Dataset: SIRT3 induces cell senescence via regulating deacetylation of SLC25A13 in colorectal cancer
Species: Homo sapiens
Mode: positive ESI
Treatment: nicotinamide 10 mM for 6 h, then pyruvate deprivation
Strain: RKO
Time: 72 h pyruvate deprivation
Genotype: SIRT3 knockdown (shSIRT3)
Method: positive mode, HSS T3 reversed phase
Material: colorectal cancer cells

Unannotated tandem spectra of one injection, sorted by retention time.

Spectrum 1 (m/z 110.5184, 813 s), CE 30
<pre>
106.015,2;
99.014,2;
98.007,1;
97.010,27;
96.009,18;
90.948,1;
89.002,1;
88.004,27;
87.004,100;
77.999,9;
72.938,2;
68.994,1
</pre>

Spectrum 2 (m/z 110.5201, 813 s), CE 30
<pre>
106.015,2;
97.010,22;
96.009,17;
89.002,1;
88.004,23;
87.004,100;
77.999,10;
72.938,2
</pre>

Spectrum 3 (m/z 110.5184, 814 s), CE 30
<pre>
106.015,2;
99.014,1;
97.010,21;
96.009,15;
90.948,1;
89.002,1;
88.004,25;
87.004,100;
77.999,10;
72.938,2;
68.994,1
</pre>

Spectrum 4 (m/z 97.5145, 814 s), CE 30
<pre>
87.004,36;
72.937,87;
70.066,36;
56.965,94;
56.943,100;
55.055,32
</pre>

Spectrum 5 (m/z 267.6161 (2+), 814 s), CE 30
<pre>
491.182,5;
473.173,5;
269.981,6;
244.950,6;
226.939,9;
213.955,17;
195.945,2;
188.924,4;
136.061,100;
109.101,2;
95.086,3;
83.086,3;
81.070,3;
71.086,3;
69.070,3;
67.055,2;
57.070,4;
55.055,2
</pre>

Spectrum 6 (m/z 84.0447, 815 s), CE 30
<pre>
84.045,100;
67.055,1;
56.050,23;
53.003,2
</pre>

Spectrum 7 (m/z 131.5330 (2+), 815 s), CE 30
<pre>
179.415,7;
149.940,9;
148.977,10;
145.999,9;
110.236,7;
107.950,15;
99.512,16;
97.514,8;
97.016,14;
90.904,17;
90.055,10;
89.940,13;
88.004,13;
86.097,100;
85.048,56;
84.045,12;
80.802,7;
69.778,16
</pre>

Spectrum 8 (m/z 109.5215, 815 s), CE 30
<pre>
97.010,3;
96.009,17;
94.012,1;
88.004,3;
87.004,100;
86.007,5;
77.999,8;
72.938,1;
68.994,1
</pre>

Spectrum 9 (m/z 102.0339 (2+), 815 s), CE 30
<pre>
99.531,7;
97.029,4;
90.526,11;
88.023,48;
85.029,24;
84.045,4;
79.520,2;
79.018,57;
76.516,25;
74.060,11;
70.013,8;
67.510,34;
60.045,30;
58.505,10;
58.066,1;
57.034,3;
56.965,100;
56.050,6
</pre>

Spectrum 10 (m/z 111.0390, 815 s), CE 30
<pre>
107.013,1;
106.015,9;
100.014,2;
99.013,3;
98.007,27;
97.010,88;
96.009,4;
89.002,29;
88.004,100;
87.004,23;
79.997,2;
78.999,4;
77.999,1;
70.942,2
</pre>

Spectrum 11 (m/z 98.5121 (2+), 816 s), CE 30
<pre>
152.221,12;
131.972,12;
108.297,13;
92.185,11;
87.004,30;
81.070,100;
80.841,13;
72.937,14;
70.896,12;
70.382,26;
70.066,13;
56.943,16;
55.055,15;
53.702,12;
51.296,11
</pre>

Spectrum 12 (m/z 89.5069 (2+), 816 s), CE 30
<pre>
154.990,7;
131.974,42;
113.964,100;
108.958,7;
98.512,9;
96.009,9;
87.004,95;
86.506,6;
75.201,3;
72.938,21;
72.081,48;
72.045,9;
67.909,4;
50.289,4
</pre>

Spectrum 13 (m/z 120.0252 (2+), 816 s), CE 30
<pre>
176.359,8;
131.974,15;
114.257,6;
113.964,10;
103.054,39;
102.098,6;
102.055,15;
96.941,12;
96.840,7;
93.070,54;
92.050,14;
91.054,13;
78.931,36;
74.061,100;
69.697,14;
65.039,9;
56.050,45;
55.102,7
</pre>

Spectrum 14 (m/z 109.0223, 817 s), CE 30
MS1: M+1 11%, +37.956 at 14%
<pre>
96.009,16;
95.012,2;
94.012,1;
87.004,100;
86.007,8;
77.999,8;
72.938,2
</pre>

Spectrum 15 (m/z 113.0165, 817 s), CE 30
<pre>
108.958,4;
100.006,2;
99.006,13;
98.008,2;
96.008,4;
91.001,1;
90.948,32;
90.001,12;
89.002,2;
86.072,2;
72.938,100;
71.941,6;
70.029,8
</pre>

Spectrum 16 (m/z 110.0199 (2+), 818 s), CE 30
<pre>
154.990,2;
131.974,13;
115.964,3;
113.964,25;
110.020,2;
99.512,2;
99.014,2;
98.512,17;
97.010,8;
96.009,21;
89.507,2;
88.004,12;
87.506,5;
87.004,100;
86.506,2;
77.999,8;
72.938,1
</pre>

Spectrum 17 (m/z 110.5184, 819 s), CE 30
<pre>
106.015,1;
98.007,1;
97.010,18;
96.009,16;
90.948,1;
89.002,1;
88.004,19;
87.004,100;
77.999,9;
72.938,2;
68.994,1
</pre>

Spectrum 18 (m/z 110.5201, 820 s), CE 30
<pre>
106.015,1;
99.014,2;
97.010,18;
96.009,15;
88.004,20;
87.004,100;
77.999,9;
72.937,2
</pre>

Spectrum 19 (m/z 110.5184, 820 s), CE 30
<pre>
106.015,1;
99.014,2;
97.010,17;
96.009,15;
90.948,1;
88.004,19;
87.004,100;
78.999,1;
77.999,9;
72.937,2;
68.994,1
</pre>

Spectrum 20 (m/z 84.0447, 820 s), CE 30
<pre>
84.045,100;
67.055,1;
56.050,23;
53.003,3
</pre>

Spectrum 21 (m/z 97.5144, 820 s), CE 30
<pre>
96.010,13;
90.948,7;
87.004,100;
72.938,35;
70.065,30;
69.919,13;
56.965,56;
56.943,46;
55.055,11
</pre>

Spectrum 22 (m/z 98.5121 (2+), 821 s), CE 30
<pre>
136.307,9;
131.974,13;
113.963,51;
96.840,19;
88.255,11;
87.004,100;
81.070,87;
79.054,16;
73.808,9;
72.624,9;
69.429,38;
63.337,9;
56.965,14;
56.943,11;
55.055,13;
54.825,9
</pre>

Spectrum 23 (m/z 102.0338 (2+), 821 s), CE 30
<pre>
99.531,4;
97.028,4;
90.526,9;
88.023,45;
85.521,3;
85.029,38;
84.045,7;
79.018,57;
76.516,29;
74.061,15;
70.013,7;
67.510,36;
60.045,44;
58.505,8;
57.070,3;
57.034,5;
56.965,100;
56.050,7
</pre>

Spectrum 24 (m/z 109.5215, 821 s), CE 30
<pre>
97.009,2;
96.009,16;
94.012,1;
88.005,3;
87.004,100;
86.007,4;
77.999,9;
72.938,1
</pre>

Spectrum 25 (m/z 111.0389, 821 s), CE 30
<pre>
107.012,2;
106.015,9;
99.014,3;
98.007,25;
97.010,88;
96.010,5;
89.002,23;
88.004,100;
87.004,22;
79.997,1;
78.999,3;
77.999,2;
70.942,4;
69.994,1
</pre>

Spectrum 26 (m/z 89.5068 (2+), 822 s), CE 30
<pre>
154.990,5;
131.974,43;
114.964,3;
113.964,100;
108.958,15;
98.512,13;
96.009,24;
87.505,4;
87.004,95;
86.506,4;
75.497,5;
72.938,20;
72.081,54;
72.045,11;
70.598,5;
67.843,3;
61.029,5;
56.965,3
</pre>

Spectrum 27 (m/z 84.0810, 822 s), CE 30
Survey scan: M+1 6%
<pre>
84.081,21;
56.050,100;
53.003,11
</pre>

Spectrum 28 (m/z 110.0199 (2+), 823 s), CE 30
<pre>
154.990,2;
131.974,14;
115.964,2;
113.964,23;
99.512,3;
98.512,16;
97.010,9;
96.009,16;
90.948,1;
89.507,2;
88.004,9;
87.506,5;
87.004,100;
86.506,1;
77.999,8;
72.938,2;
68.994,1;
66.491,2
</pre>

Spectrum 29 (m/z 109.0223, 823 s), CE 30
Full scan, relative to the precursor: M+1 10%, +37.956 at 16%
<pre>
96.009,16;
94.012,1;
90.948,1;
87.004,100;
86.007,7;
77.999,8;
72.937,2
</pre>

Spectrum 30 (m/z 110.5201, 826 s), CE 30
<pre>
106.015,2;
99.013,1;
97.010,16;
96.009,17;
90.948,1;
88.004,18;
87.004,100;
77.999,7;
72.937,2
</pre>
